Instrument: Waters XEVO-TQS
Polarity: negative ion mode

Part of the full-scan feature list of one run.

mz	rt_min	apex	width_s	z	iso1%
137.011	6.46	1.2e7	86	-	-
136.755	6.46	1.2e7	73	-	-
305.101	6.46	1.2e7	31	-	-
234.346	6.46	1.2e7	61	-	-
304.717	6.46	1.2e7	14	-	-
230.504	6.46	1.2e7	57	-	-
137.075	6.46	1.1e7	88	-	-
230.888	6.46	1.1e7	61	-	-
305.229	6.46	1.0e7	18	-	-
304.653	6.46	9.9e6	22	-	-
337.372	6.46	7.6e6	12	-	-
337.180	6.46	7.0e6	14	-	-
305.294	6.46	6.4e6	14	-	-
236.459	6.46	5.0e6	39	-	-
337.500	6.46	5.0e6	8	-	-
237.100	6.46	4.6e6	20	-	-
178.316	6.46	4.5e6	33	-	-
276.864	6.46	4.0e6	16	-	-
135.218	6.49	2.0e7	57	-	-
134.322	6.49	1.7e7	73	-	-
232.425	6.49	1.6e7	67	-	-
232.361	6.49	1.4e7	73	-	-
337.244	6.49	7.9e6	14	-	-
336.988	6.49	7.6e6	14	-	-
336.924	6.49	7.2e6	12	-	-
236.844	6.49	7.1e6	41	-	-
159.873	6.49	7.0e6	98	-	-
237.036	6.49	6.5e6	22	-	-
160.065	6.49	6.3e6	63	-	-
337.308	6.49	6.2e6	14	-	-
236.780	6.49	6.1e6	43	-	-
336.860	6.49	5.9e6	20	-	-
276.672	6.49	5.3e6	22	-	-
336.668	6.49	5.1e6	12	-	-
336.732	6.49	5.0e6	10	-	-
327.704	6.53	3.3e7	10	-	-
455.437	6.53	2.9e7	12	-	-
454.669	6.53	2.8e7	10	-	-
454.605	6.53	2.3e7	12	-	-
327.768	6.53	2.3e7	10	-	-
455.565	6.53	2.2e7	12	-	-
328.344	6.53	2.0e7	10	-	-
328.088	6.53	1.9e7	8	-	-
327.832	6.53	1.8e7	8	-	-
328.152	6.53	1.7e7	8	-	-
327.960	6.53	1.7e7	8	-	-
328.024	6.53	1.5e7	12	-	-
328.216	6.53	1.5e7	10	-	-
255.605	6.53	6.5e6	10	-	-
455.309	6.56	3.0e7	12	-	-
454.925	6.56	2.9e7	12	-	-
455.373	6.56	2.9e7	10	-	-
454.733	6.56	2.6e7	10	-	-
455.501	6.56	2.5e7	8	-	-
232.938	6.56	1.9e7	69	-	-
455.629	6.56	1.9e7	10	-	-
423.233	6.56	1.9e7	12	-	-
423.041	6.56	1.8e7	12	-	-
328.472	6.56	1.5e7	10	-	-
455.693	6.56	1.5e7	10	-	-
425.025	6.56	1.2e7	8	-	-
455.757	6.56	1.2e7	10	-	-
455.821	6.56	9.4e6	8	-	-
456.141	6.56	6.9e6	10	-	-
255.925	6.56	6.4e6	69	-	-
255.285	6.56	6.4e6	55	-	-
255.669	6.56	5.8e6	14	-	-
175.498	6.56	5.7e6	22	-	-
422.720	6.59	2.2e7	12	-	-
423.489	6.59	1.7e7	12	-	-
236.972	6.59	6.0e6	43	-	-
235.051	6.63	1.1e7	71	-	-
232.233	6.63	1.1e7	63	-	-
256.053	6.63	7.1e6	27	-	-
524.199	6.66	1.6e7	8	-	-
233.194	6.70	1.2e7	71	-	-
233.258	6.70	7.1e6	55	-	-
248.177	6.73	3.9e6	10	-	-
341.598	6.76	3.0e7	16	-	-
341.726	6.76	2.1e7	8	-	-
468.946	6.76	1.7e7	10	-	-
469.330	6.76	1.4e7	10	-	-
469.395	6.76	1.3e7	10	-	-
234.410	6.80	1.4e7	59	-	-
234.474	6.80	1.4e7	45	-	-
234.987	6.80	1.2e7	77	-	-
235.179	6.80	9.5e6	39	-	-
255.733	6.80	6.5e6	55	-	-
132.593	6.83	2.5e7	102	-	-
132.465	6.83	2.2e7	73	-	-
234.602	6.83	1.7e7	35	-	-
234.731	6.83	1.6e7	43	-	-
234.538	6.83	1.5e7	75	-	-
233.130	6.83	1.4e7	71	-	-
236.716	6.83	5.7e6	39	-	-
159.489	6.83	5.5e6	45	-	-
134.898	6.87	3.1e7	100	-	-
135.026	6.87	3.1e7	73	-	-
134.962	6.87	2.9e7	80	-	-
132.529	6.87	2.4e7	86	-	-
